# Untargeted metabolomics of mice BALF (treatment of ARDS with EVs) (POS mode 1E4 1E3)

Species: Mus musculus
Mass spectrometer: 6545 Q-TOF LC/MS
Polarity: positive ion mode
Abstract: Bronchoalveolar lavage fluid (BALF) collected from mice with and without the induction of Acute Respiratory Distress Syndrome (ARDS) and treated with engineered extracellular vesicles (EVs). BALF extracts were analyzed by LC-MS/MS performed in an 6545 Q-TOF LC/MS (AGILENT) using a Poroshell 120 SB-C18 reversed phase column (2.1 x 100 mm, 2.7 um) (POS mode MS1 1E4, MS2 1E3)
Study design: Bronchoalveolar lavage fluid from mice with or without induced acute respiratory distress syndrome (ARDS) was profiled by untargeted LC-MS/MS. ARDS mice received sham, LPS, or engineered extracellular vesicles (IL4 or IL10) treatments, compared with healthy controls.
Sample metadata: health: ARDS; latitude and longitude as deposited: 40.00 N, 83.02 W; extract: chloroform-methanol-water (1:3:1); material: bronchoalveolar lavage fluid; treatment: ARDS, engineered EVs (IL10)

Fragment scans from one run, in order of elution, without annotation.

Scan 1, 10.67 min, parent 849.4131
MAJOR, above 15% of base peak: m/z 612.3239 / 749.1434 / 822.4724 / 824.3708 / 833.9507 / 842.8574 / 845.8370 / 846.0892 / 847.0193 / 847.3033 / 847.4670 / 847.6235 / 847.7664 / 847.8648

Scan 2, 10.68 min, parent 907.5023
MAJOR, above 15% of base peak: m/z 907.5031
MINOR, below 15%: m/z 824.3469 / 884.3521 / 902.2366 / 902.5222 / 903.1828 / 903.6731 / 904.8325 / 904.9015 / 905.3585 / 905.5267 / 905.7108 / 905.8059 / 905.8610

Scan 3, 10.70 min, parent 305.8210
MAJOR, above 15% of base peak: m/z 305.8205
MINOR, below 15%: m/z 205.1192 / 261.0949

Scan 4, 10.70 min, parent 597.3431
MAJOR, above 15% of base peak: m/z 597.3440
MINOR, below 15%: m/z 420.2614 / 515.5640 / 565.0268 / 574.0228 / 577.2737 / 586.7446 / 591.4405 / 592.7644 / 593.0121 / 593.7303 / 594.4736 / 594.8190 / 595.3822

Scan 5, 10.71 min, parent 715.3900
MAJOR, above 15% of base peak: m/z 680.3207 / 710.5716 / 711.2691 / 711.4025 / 711.8034 / 712.5598 / 712.6346 / 713.0826 / 713.2800 / 713.3761 / 713.5999 / 713.6796 / 713.7322 / 713.8369

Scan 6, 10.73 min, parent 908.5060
MAJOR, above 15% of base peak: m/z 908.5089
MINOR, below 15%: m/z 876.5530 / 877.9897 / 902.2502 / 902.5618 / 903.8698 / 905.1886 / 905.9678 / 906.0038 / 906.4883 / 906.5385 / 906.6189 / 906.7971 / 906.8878

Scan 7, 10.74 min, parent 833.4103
MAJOR, above 15% of base peak: m/z 833.4109
MINOR, below 15%: m/z 737.4120 / 801.6754 / 814.0578 / 826.5291 / 827.3113 / 830.2740 / 830.4372 / 830.7676 / 830.8498 / 831.3000 / 831.3780 / 831.4849 / 831.7480

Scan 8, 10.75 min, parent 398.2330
MAJOR, above 15% of base peak: m/z 384.2354 / 384.7344 / 398.2322
MINOR, below 15%: m/z 177.1113

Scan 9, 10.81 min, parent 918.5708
MAJOR, above 15% of base peak: m/z 916.8503 / 918.5687
MINOR, below 15%: m/z 847.1865 / 866.6367 / 883.1378 / 887.8655 / 905.8781 / 913.0673 / 914.5024 / 914.9289 / 916.2582 / 916.4257 / 916.6710 / 916.9831

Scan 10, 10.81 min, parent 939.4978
MAJOR, above 15% of base peak: m/z 939.4978
MINOR, below 15%: m/z 852.1007 / 905.5469 / 932.2784 / 936.5913 / 936.7369 / 937.1432 / 937.2047 / 937.2534 / 937.4180 / 937.5096 / 937.5959 / 937.7999 / 937.8966

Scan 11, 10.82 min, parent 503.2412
MAJOR, above 15% of base peak: m/z 480.2409 / 503.2401
MINOR, below 15%: m/z 221.1268 / 281.0311 / 309.1849 / 464.6986 / 470.7780 / 479.7338 / 480.7389 / 488.9878 / 493.2249 / 498.7801

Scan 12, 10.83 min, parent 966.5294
MAJOR, above 15% of base peak: m/z 966.5313
MINOR, below 15%: m/z 121.0605 / 782.4662 / 801.9294 / 809.1175 / 821.4427 / 855.5012 / 874.2721 / 910.4185 / 954.2069 / 959.6794 / 964.1696 / 964.2588 / 964.6328

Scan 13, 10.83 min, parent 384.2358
MAJOR, above 15% of base peak: m/z 384.2351
MINOR, below 15%: m/z 241.2696 / 258.8296 / 334.9527 / 350.8137 / 352.1098 / 359.0909 / 368.8564 / 371.7833

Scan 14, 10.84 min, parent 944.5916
MAJOR, above 15% of base peak: m/z 942.0500 / 943.0780 / 944.5992
MINOR, below 15%: m/z 855.8391 / 874.1015 / 889.8958 / 925.2568 / 930.6815 / 939.0335 / 942.1415 / 942.2621 / 942.4980 / 942.7439 / 942.9836

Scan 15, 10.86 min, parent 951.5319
MAJOR, above 15% of base peak: m/z 951.5304
MINOR, below 15%: m/z 842.9891 / 905.3838 / 929.4042 / 932.6659 / 934.2547 / 938.6524 / 939.5159 / 946.5208 / 947.6517 / 949.4505 / 949.8031 / 949.8670 / 949.9811

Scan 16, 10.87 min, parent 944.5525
MAJOR, above 15% of base peak: m/z 907.6321 / 916.1401 / 919.4772 / 938.1838 / 939.3506 / 940.2403 / 940.9081 / 941.0088 / 941.1376 / 941.7739 / 941.8965 / 941.9726 / 942.8633 / 942.9872

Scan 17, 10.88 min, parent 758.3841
MAJOR, above 15% of base peak: m/z 758.3820
MINOR, below 15%: m/z 743.2030 / 751.4758 / 753.6521 / 754.2259 / 754.2800 / 754.3527 / 755.3627 / 755.5010 / 755.6907 / 755.8455 / 756.1682 / 756.2122 / 756.8834

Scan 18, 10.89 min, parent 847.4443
MAJOR, above 15% of base peak: m/z 847.4458
MINOR, below 15%: m/z 726.8113 / 830.5182 / 831.3292 / 842.8483 / 843.2954 / 843.6720 / 844.3984 / 844.5186 / 844.6800 / 844.7773 / 845.0142 / 845.8764 / 845.9286

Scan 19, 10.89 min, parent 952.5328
MAJOR, above 15% of base peak: m/z 952.5314
MINOR, below 15%: m/z 691.4011 / 869.5062 / 901.3294 / 935.5947 / 937.4683 / 947.9644 / 949.3026 / 949.4182 / 950.2194 / 950.3055 / 950.3876 / 950.5242 / 950.9209

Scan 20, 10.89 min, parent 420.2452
MAJOR, above 15% of base peak: m/z 406.2483 / 406.7500 / 420.2473
MINOR, below 15%: m/z 89.0592 / 177.1088 / 221.1357 / 243.1515

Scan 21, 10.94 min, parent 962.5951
MAJOR, above 15% of base peak: m/z 962.5958
MINOR, below 15%: m/z 823.7850 / 882.1462 / 883.6010 / 952.9186 / 956.4099 / 957.7850 / 957.8414 / 958.0266 / 960.1327 / 960.2835 / 960.6333 / 960.7493 / 960.8211

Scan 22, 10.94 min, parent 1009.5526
MAJOR, above 15% of base peak: m/z 1009.5517
MINOR, below 15%: m/z 507.2771 / 845.9334 / 896.9123 / 906.2057 / 913.5695 / 915.3677 / 977.5031 / 995.0438 / 996.7386 / 1001.3351 / 1007.3912 / 1007.5200 / 1007.7413

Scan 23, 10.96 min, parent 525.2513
MAJOR, above 15% of base peak: m/z 502.2498 / 525.2527
MINOR, below 15%: m/z 111.9882 / 142.0932 / 438.4716 / 501.7392 / 502.6095 / 502.7474 / 503.2900 / 513.4588 / 517.9657 / 523.1824

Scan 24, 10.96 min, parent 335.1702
MAJOR, above 15% of base peak: m/z 335.1711
MINOR, below 15%: m/z 161.9989 / 221.1387 / 245.0981 / 255.1611

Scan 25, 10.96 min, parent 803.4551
MAJOR, above 15% of base peak: m/z 803.4571
MINOR, below 15%: m/z 754.8607 / 780.5576 / 791.8770 / 796.8864 / 797.6316 / 799.0249 / 799.6096 / 800.4816 / 800.5862 / 801.3806 / 801.5089 / 801.7610 / 801.9277

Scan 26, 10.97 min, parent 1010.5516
MAJOR, above 15% of base peak: m/z 1010.5553
MINOR, below 15%: m/z 794.8273 / 875.0425 / 935.4736 / 977.0986 / 987.2640 / 988.2146 / 1004.9283 / 1006.8415 / 1007.1769 / 1007.2740 / 1008.3792 / 1008.6171 / 1008.9084

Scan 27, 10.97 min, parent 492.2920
MAJOR, above 15% of base peak: m/z 492.2926
MINOR, below 15%: m/z 89.0606 / 133.0839 / 188.1001 / 221.1428 / 222.1385 / 473.6927 / 483.2795 / 483.7346 / 483.7813 / 484.2846

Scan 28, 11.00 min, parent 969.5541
MAJOR, above 15% of base peak: m/z 969.5487
MINOR, below 15%: m/z 759.4840 / 768.9004 / 776.7737 / 830.6431 / 892.1085 / 896.0844 / 923.5366 / 960.3715 / 962.8441 / 964.8735 / 965.9644 / 966.2558 / 968.0138

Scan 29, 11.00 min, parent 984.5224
MAJOR, above 15% of base peak: m/z 984.5250
MINOR, below 15%: m/z 843.9525 / 892.6196 / 976.0569 / 978.8890 / 981.0494 / 981.4809 / 982.0184 / 982.4219 / 982.6151 / 982.7137 / 982.7780 / 982.8568 / 982.9045

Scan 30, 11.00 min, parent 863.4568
MAJOR, above 15% of base peak: m/z 863.4592
MINOR, below 15%: m/z 680.2333 / 824.3116 / 843.3145 / 846.7794 / 856.6750 / 859.7363 / 860.1191 / 860.1892 / 860.9020 / 860.9780 / 861.2356 / 861.5995 / 861.8292

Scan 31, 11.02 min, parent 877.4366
MAJOR, above 15% of base peak: m/z 875.5530 / 875.7864 / 877.4454
MINOR, below 15%: m/z 865.0372 / 869.9449 / 872.7072 / 873.3026 / 873.5850 / 873.7064 / 874.7261 / 874.9658 / 875.4268 / 875.4734 / 875.9165

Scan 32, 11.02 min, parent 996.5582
MAJOR, above 15% of base peak: m/z 996.5580
MINOR, below 15%: m/z 119.0827 / 656.6663 / 661.0438 / 824.8775 / 850.4888 / 976.7894 / 985.5273 / 991.7763 / 993.5707 / 993.7031 / 993.9415 / 994.3565 / 994.7758

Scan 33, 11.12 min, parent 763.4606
MAJOR, above 15% of base peak: m/z 763.4594
MINOR, below 15%: m/z 679.9597 / 718.6633 / 740.0496 / 758.0847 / 758.2910 / 758.9503 / 760.2054 / 760.4346 / 760.8860 / 761.0804 / 761.1871 / 761.6400 / 761.7922

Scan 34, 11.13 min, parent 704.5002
MAJOR, above 15% of base peak: m/z 704.5003
MINOR, below 15%: m/z 649.6428 / 651.6861 / 688.8007 / 700.3492 / 700.5130 / 701.2949 / 701.4258 / 701.7078 / 701.9193 / 702.0796 / 702.2892 / 702.8105 / 702.9542

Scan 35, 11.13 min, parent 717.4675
MAJOR, above 15% of base peak: m/z 717.4648
MINOR, below 15%: m/z 711.8598 / 711.9481 / 713.2361 / 713.3645 / 713.4510 / 713.9443 / 714.0492 / 714.4823 / 714.7578 / 715.4220 / 715.6406 / 715.6917 / 715.7767

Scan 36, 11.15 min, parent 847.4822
MAJOR, above 15% of base peak: m/z 847.4827
MINOR, below 15%: m/z 732.6361 / 833.9101 / 838.7248 / 842.2865 / 842.4289 / 842.8729 / 843.0230 / 843.0956 / 844.2876 / 844.4864 / 845.0795 / 845.5453 / 845.8943

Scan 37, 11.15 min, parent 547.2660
MAJOR, above 15% of base peak: m/z 524.2637 / 547.2683
MINOR, below 15%: m/z 177.1116 / 179.1088 / 496.2660 / 523.7516 / 524.7625 / 535.1191 / 538.3086 / 542.5459 / 542.6522 / 542.7419 / 544.1261 / 544.9570

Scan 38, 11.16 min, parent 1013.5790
MAJOR, above 15% of base peak: m/z 1013.5762
MINOR, below 15%: m/z 622.8406 / 742.1537 / 899.6609 / 933.1583 / 949.9623 / 962.4208 / 963.5357 / 1002.3047 / 1010.4089 / 1010.5428 / 1010.6431 / 1011.5854 / 1011.6987

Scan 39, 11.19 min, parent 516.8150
MAJOR, above 15% of base peak: m/z 516.8144
MINOR, below 15%: m/z 89.0592 / 90.0635 / 133.0847 / 177.1117 / 199.1256 / 221.1393 / 265.1604 / 353.2172 / 463.7776

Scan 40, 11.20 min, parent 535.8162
MAJOR, above 15% of base peak: m/z 535.8168
MINOR, below 15%: m/z 89.0563 / 133.0862 / 188.0982 / 240.1164 / 477.8991 / 499.9429 / 513.2723 / 527.2996

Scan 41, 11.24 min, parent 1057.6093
MAJOR, above 15% of base peak: m/z 1057.6052
MINOR, below 15%: m/z 497.9166 / 894.4728 / 1046.7441 / 1053.3860 / 1054.7980 / 1055.0751 / 1055.1401 / 1055.4766 / 1055.6498 / 1055.7550 / 1055.8849 / 1055.9475 / 1056.0081

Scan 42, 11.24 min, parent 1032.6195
MAJOR, above 15% of base peak: m/z 1032.6179
MINOR, below 15%: m/z 133.0830 / 655.9817 / 867.8335 / 928.1860 / 982.6383 / 997.1205 / 1028.1023 / 1028.6650 / 1029.8334 / 1030.2057 / 1030.5107 / 1030.9000 / 1031.0670

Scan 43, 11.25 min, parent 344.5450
MAJOR, above 15% of base peak: m/z 89.0591 / 102.0668 / 124.0797 / 131.0679 / 133.0869 / 155.0955 / 177.1125 / 190.1221 / 199.1225 / 221.1391 / 243.1519 / 265.1688 / 265.8378 / 287.1813

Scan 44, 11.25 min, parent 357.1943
MAJOR, above 15% of base peak: m/z 357.1954
MINOR, below 15%: m/z 133.0833 / 175.0842 / 221.1373 / 233.7823 / 264.7736

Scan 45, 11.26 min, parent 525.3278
MAJOR, above 15% of base peak: m/z 525.3291
MINOR, below 15%: m/z 89.0566 / 124.0808 / 133.0854 / 175.0907 / 177.1111 / 239.1419 / 265.1631 / 503.2983 / 508.8094 / 515.8143 / 516.3218 / 517.2908 / 522.9841

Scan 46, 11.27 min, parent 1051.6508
MAJOR, above 15% of base peak: m/z 1051.6395
MINOR, below 15%: m/z 808.3161 / 861.5246 / 897.9116 / 929.0180 / 984.5068 / 1041.4674 / 1046.9222 / 1048.1233 / 1048.7349 / 1048.8472 / 1049.6770 / 1049.7615 / 1049.8131

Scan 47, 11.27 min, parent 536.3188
MAJOR, above 15% of base peak: m/z 536.3181
MINOR, below 15%: m/z 89.0579 / 91.0752 / 132.0761 / 133.0829 / 188.0999 / 221.1321 / 240.1119 / 276.1597 / 355.2366 / 527.2982 / 527.8001 / 531.5076 / 534.5419

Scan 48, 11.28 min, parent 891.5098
MAJOR, above 15% of base peak: m/z 889.9017 / 891.5101
MINOR, below 15%: m/z 872.8375 / 873.5427 / 883.3676 / 884.0736 / 886.8799 / 888.3903 / 888.5270 / 888.7205 / 889.5392 / 889.6156 / 889.7672 / 889.9849

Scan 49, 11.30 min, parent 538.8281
MAJOR, above 15% of base peak: m/z 538.8276
MINOR, below 15%: m/z 89.0588 / 111.0747 / 133.0850 / 177.1116 / 199.1260 / 221.1348 / 243.1528 / 265.1643 / 397.2419 / 533.8668 / 535.5849

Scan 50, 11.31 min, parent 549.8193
MAJOR, above 15% of base peak: m/z 549.8193
MINOR, below 15%: m/z 89.0604 / 133.0843 / 144.0762 / 177.1138 / 188.1026 / 210.1168 / 232.1304 / 276.1534 / 309.1885 / 461.7664 / 506.2915 / 546.3900

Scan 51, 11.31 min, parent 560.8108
MAJOR, above 15% of base peak: m/z 560.3080 / 560.8112
MINOR, below 15%: m/z 560.5533

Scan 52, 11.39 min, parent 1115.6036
MAJOR, above 15% of base peak: m/z 1115.6006
MINOR, below 15%: m/z 333.1784 / 732.3379 / 810.8196 / 1113.4226 / 1114.0300

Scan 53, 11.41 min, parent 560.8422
MAJOR, above 15% of base peak: m/z 560.8420
MINOR, below 15%: m/z 89.0604 / 117.0902 / 133.0860 / 155.0953 / 177.1118 / 199.1264 / 221.1362 / 243.1493 / 265.1597 / 309.1892 / 353.2136 / 538.3231

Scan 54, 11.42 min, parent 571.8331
MAJOR, above 15% of base peak: m/z 571.8329
MINOR, below 15%: m/z 89.0590 / 133.0855 / 177.1111 / 188.1025 / 210.1161 / 221.1370 / 254.1403 / 276.1541 / 298.1677 / 320.1839 / 522.0300 / 564.6175 / 566.6812

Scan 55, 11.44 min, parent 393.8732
MAJOR, above 15% of base peak: m/z 393.8723
MINOR, below 15%: m/z 73.0282 / 89.0605 / 111.0407 / 133.0888 / 144.0779 / 177.1117 / 188.0933 / 196.0879 / 233.0671 / 240.1156 / 262.1255 / 284.1400 / 379.1914

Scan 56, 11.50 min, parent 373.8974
MAJOR, above 15% of base peak: m/z 221.1374 / 373.8967
MINOR, below 15%: m/z 80.0554 / 89.0576 / 102.0673 / 133.0844 / 168.1071 / 177.1132 / 199.1223 / 236.1462 / 243.1490 / 265.1660 / 287.1745 / 297.1002

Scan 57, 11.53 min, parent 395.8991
MAJOR, above 15% of base peak: m/z 395.8990
MINOR, below 15%: m/z 80.0525 / 89.0570 / 102.0666 / 133.0857 / 177.1122 / 199.1217 / 232.1280 / 243.1527 / 254.1388 / 301.8431 / 302.1706 / 331.1898 / 381.2194

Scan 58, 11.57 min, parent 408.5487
MAJOR, above 15% of base peak: m/z 73.0255 / 89.0604 / 133.0833 / 141.0269 / 161.0650 / 196.0855 / 218.0986 / 240.1119 / 262.1239 / 284.1391 / 321.1197 / 389.1962 / 393.8762 / 394.2000

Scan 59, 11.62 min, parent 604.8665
MAJOR, above 15% of base peak: m/z 604.8690
MINOR, below 15%: m/z 89.0598 / 133.0853 / 134.0873 / 177.1112 / 199.1263 / 221.1370 / 353.2215

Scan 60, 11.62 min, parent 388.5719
MAJOR, above 15% of base peak: m/z 89.0593 / 133.0867 / 155.1046 / 177.1119 / 199.1239 / 221.1353 / 243.1479 / 265.1703 / 280.1750 / 309.1901 / 353.2220
MINOR, below 15%: m/z 221.1667 / 287.9051 / 316.3402

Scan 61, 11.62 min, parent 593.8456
MAJOR, above 15% of base peak: m/z 593.8457
MINOR, below 15%: m/z 78.9874 / 133.0834 / 166.0923 / 177.1122 / 210.1165 / 221.1384 / 254.1414 / 276.1458 / 435.2211 / 474.2676 / 549.3167 / 586.1959 / 591.7410

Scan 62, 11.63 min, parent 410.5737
MAJOR, above 15% of base peak: m/z 67.0131 / 89.0579 / 124.0800 / 131.0672 / 133.0864 / 188.1061 / 212.1362 / 232.1268 / 243.1499 / 254.1402 / 364.2025 / 403.9187
MINOR, below 15%: m/z 246.1903 / 263.1129

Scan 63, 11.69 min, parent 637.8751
MAJOR, above 15% of base peak: m/z 637.8724
MINOR, below 15%: m/z 89.0593 / 133.0857 / 144.0778 / 177.1108 / 210.1172 / 232.1289 / 276.1540

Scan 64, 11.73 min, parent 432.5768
MAJOR, above 15% of base peak: m/z 133.0536 / 133.0876 / 177.1084 / 191.0923 / 199.1259 / 210.1154 / 232.1235 / 254.1393 / 265.1308 / 389.4089 / 424.0872 / 425.9062 / 426.2365 / 427.7166

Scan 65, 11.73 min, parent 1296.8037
MAJOR, above 15% of base peak: m/z 1296.8029
MINOR, below 15%: m/z 87.0443 / 588.3401 / 615.3572 / 762.6069 / 896.0175 / 1253.7368 / 1253.7728 / 1280.6666 / 1290.4353 / 1294.0536 / 1294.5457 / 1294.8374 / 1294.9580

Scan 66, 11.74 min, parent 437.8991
MAJOR, above 15% of base peak: m/z 437.8990
MINOR, below 15%: m/z 73.0271 / 73.0640 / 80.0507 / 89.0603 / 111.0366 / 133.0871 / 177.1107 / 183.0818 / 209.1088 / 227.0995 / 291.1392 / 409.1714 / 423.2161

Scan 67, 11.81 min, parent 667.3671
MAJOR, above 15% of base peak: m/z 667.3666
MINOR, below 15%: m/z 461.1077 / 548.3044 / 635.8186 / 637.3744 / 637.8752 / 638.9924 / 659.3651 / 661.8566 / 663.9685 / 665.5814 / 665.8286

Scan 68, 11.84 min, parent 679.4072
MAJOR, above 15% of base peak: m/z 648.8909 / 649.3964 / 679.4090
MINOR, below 15%: m/z 628.6024 / 646.2510 / 654.0406 / 658.2534 / 660.8206 / 667.4491 / 671.4525 / 676.4669 / 676.8090 / 677.3749 / 677.7336

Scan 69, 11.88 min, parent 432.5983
MAJOR, above 15% of base peak: m/z 89.0604 / 133.0854 / 155.0971 / 177.1117 / 199.1275 / 221.1392 / 243.1516 / 265.1656 / 287.1718 / 287.1908 / 309.1907 / 353.2162
MINOR, below 15%: m/z 403.2407 / 408.9966

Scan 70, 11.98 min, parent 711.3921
MAJOR, above 15% of base peak: m/z 711.3918
MINOR, below 15%: m/z 177.1103 / 261.1243 / 276.1550 / 614.5127 / 667.3034 / 671.4015 / 681.3864 / 695.9840 / 703.4029 / 706.9601 / 707.9177 / 708.7126 / 709.8114

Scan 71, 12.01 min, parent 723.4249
MAJOR, above 15% of base peak: m/z 692.9204 / 723.4323
MINOR, below 15%: m/z 691.9666 / 693.4222 / 706.8334 / 710.2924 / 714.9193 / 718.5267 / 718.6510 / 719.1246 / 719.6628 / 720.1185 / 720.6564 / 720.8633

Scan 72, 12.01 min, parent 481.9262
MAJOR, above 15% of base peak: m/z 481.9257
MINOR, below 15%: m/z 89.0612 / 133.0884 / 168.1071 / 197.1053 / 199.1279 / 221.1354 / 243.1502 / 276.1578 / 287.1707 / 461.9500 / 462.2849 / 463.2595

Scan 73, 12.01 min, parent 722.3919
MAJOR, above 15% of base peak: m/z 722.3889
MINOR, below 15%: m/z 199.1200 / 670.3400 / 673.1816 / 692.3756 / 692.4188 / 692.9177 / 702.8429 / 710.2516 / 712.9057 / 717.2916 / 718.2036 / 720.1432 / 720.2021

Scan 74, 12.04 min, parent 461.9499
MAJOR, above 15% of base peak: m/z 461.9493
MINOR, below 15%: m/z 89.0594 / 133.0852 / 155.0992 / 177.1104 / 199.1244 / 221.1373 / 243.1523 / 265.1656 / 287.1753 / 309.1880 / 331.7064 / 353.2184 / 459.2754

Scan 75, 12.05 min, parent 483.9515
MAJOR, above 15% of base peak: m/z 483.9500
MINOR, below 15%: m/z 89.0585 / 133.0855 / 155.0991 / 177.1103 / 188.0975 / 221.1395 / 254.1457 / 346.2007 / 419.2509 / 477.2933

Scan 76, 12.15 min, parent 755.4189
MAJOR, above 15% of base peak: m/z 755.4180
MINOR, below 15%: m/z 133.0826 / 174.1357 / 397.2451 / 436.8661 / 481.2546 / 716.8896 / 725.4213 / 747.4338 / 747.9326 / 748.1905 / 748.6007 / 751.5314 / 751.8287

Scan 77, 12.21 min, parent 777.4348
MAJOR, above 15% of base peak: m/z 777.4299
MINOR, below 15%: m/z 81.0966 / 133.0881 / 298.1728 / 306.1567 / 658.3582 / 733.6371 / 747.4288 / 747.9374 / 749.0876 / 750.3162 / 769.9821 / 773.0337 / 773.6300

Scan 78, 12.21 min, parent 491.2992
MAJOR, above 15% of base peak: m/z 491.2997
MINOR, below 15%: m/z 87.0428 / 89.0583 / 133.0843 / 177.1093 / 199.1255 / 221.1376 / 243.1505 / 265.1632 / 279.8411 / 287.1770 / 309.1925 / 331.2048 / 397.2408

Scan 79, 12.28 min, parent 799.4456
MAJOR, above 15% of base peak: m/z 799.4442
MINOR, below 15%: m/z 89.0585 / 133.0832 / 306.1556 / 755.9203 / 768.7454 / 769.9504 / 793.0782 / 797.2729

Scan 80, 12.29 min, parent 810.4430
MAJOR, above 15% of base peak: m/z 810.4401
MINOR, below 15%: m/z 117.0894 / 147.0907 / 780.4713 / 780.9727 / 784.3267 / 788.4255 / 792.2784 / 792.4741 / 793.5699 / 801.1622 / 804.1689 / 805.7985 / 806.8457

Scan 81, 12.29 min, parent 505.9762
MAJOR, above 15% of base peak: m/z 505.9753
MINOR, below 15%: m/z 89.0605 / 133.0874 / 155.0972 / 177.1142 / 199.1310 / 221.1370 / 243.1518 / 265.1638 / 287.1800 / 287.6832 / 309.1918 / 353.2192 / 397.2419

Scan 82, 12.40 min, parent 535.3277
MAJOR, above 15% of base peak: m/z 535.3257
MINOR, below 15%: m/z 89.0599 / 133.0850 / 177.1120 / 199.1246 / 221.1392 / 243.1504 / 265.1632 / 287.1787 / 309.1888 / 375.2321 / 419.2596 / 441.2639 / 463.2799

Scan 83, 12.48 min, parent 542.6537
MAJOR, above 15% of base peak: m/z 542.6541
MINOR, below 15%: m/z 124.0854 / 133.0852 / 177.1093 / 190.1196 / 221.1377 / 254.1449 / 265.1643 / 327.1927 / 331.2007 / 527.9498 / 528.6309 / 529.8279 / 536.6467

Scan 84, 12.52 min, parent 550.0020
MAJOR, above 15% of base peak: m/z 550.0010
MINOR, below 15%: m/z 89.0569 / 133.0857 / 177.1139 / 178.1123 / 199.1243 / 221.1405 / 243.1479 / 265.1643 / 279.8360 / 287.1801 / 309.1820 / 323.8642 / 485.2903

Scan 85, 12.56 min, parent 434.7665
MAJOR, above 15% of base peak: m/z 434.7661
MINOR, below 15%: m/z 133.0854 / 146.0933 / 155.0984 / 177.1127 / 199.1253 / 221.1388 / 243.1504 / 265.1647 / 279.8417 / 309.1896 / 309.6907 / 309.8912 / 323.8672

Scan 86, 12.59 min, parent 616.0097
MAJOR, above 15% of base peak: m/z 616.0100
MINOR, below 15%: m/z 117.0896 / 133.0532 / 133.0831 / 221.1014 / 250.7823 / 255.1473 / 494.5979 / 597.5433 / 600.3202 / 609.0065 / 609.6733 / 610.0021 / 614.1534

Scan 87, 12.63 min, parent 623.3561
MAJOR, above 15% of base peak: m/z 623.3573
MINOR, below 15%: m/z 87.0438 / 133.0836 / 177.1144 / 243.1502 / 265.1440 / 277.0954 / 364.2104 / 524.0989 / 609.0103 / 616.3408 / 616.6826 / 617.6891 / 621.4071

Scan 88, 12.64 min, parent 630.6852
MAJOR, above 15% of base peak: m/z 630.6852
MINOR, below 15%: m/z 111.0419 / 189.1035 / 256.1550 / 297.1490 / 309.6825 / 579.9951 / 622.2223 / 623.3239 / 623.6796 / 624.0193 / 624.3494 / 625.3564 / 628.2714

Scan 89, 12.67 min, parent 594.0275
MAJOR, above 15% of base peak: m/z 594.0283
MINOR, below 15%: m/z 80.0520 / 89.0604 / 117.0861 / 133.0861 / 177.1110 / 199.1236 / 221.1393 / 243.1530 / 265.1661 / 309.1909 / 397.2411 / 419.2594 / 582.8539

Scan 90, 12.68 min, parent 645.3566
MAJOR, above 15% of base peak: m/z 645.3590
MINOR, below 15%: m/z 111.0405 / 131.0650 / 221.1107 / 316.8263 / 504.5171 / 558.7563 / 619.0486 / 625.0443 / 641.0087

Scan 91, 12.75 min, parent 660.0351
MAJOR, above 15% of base peak: m/z 660.0354
MINOR, below 15%: m/z 264.1364 / 639.3719 / 645.0295 / 645.3570 / 653.0161 / 653.6921 / 655.9147
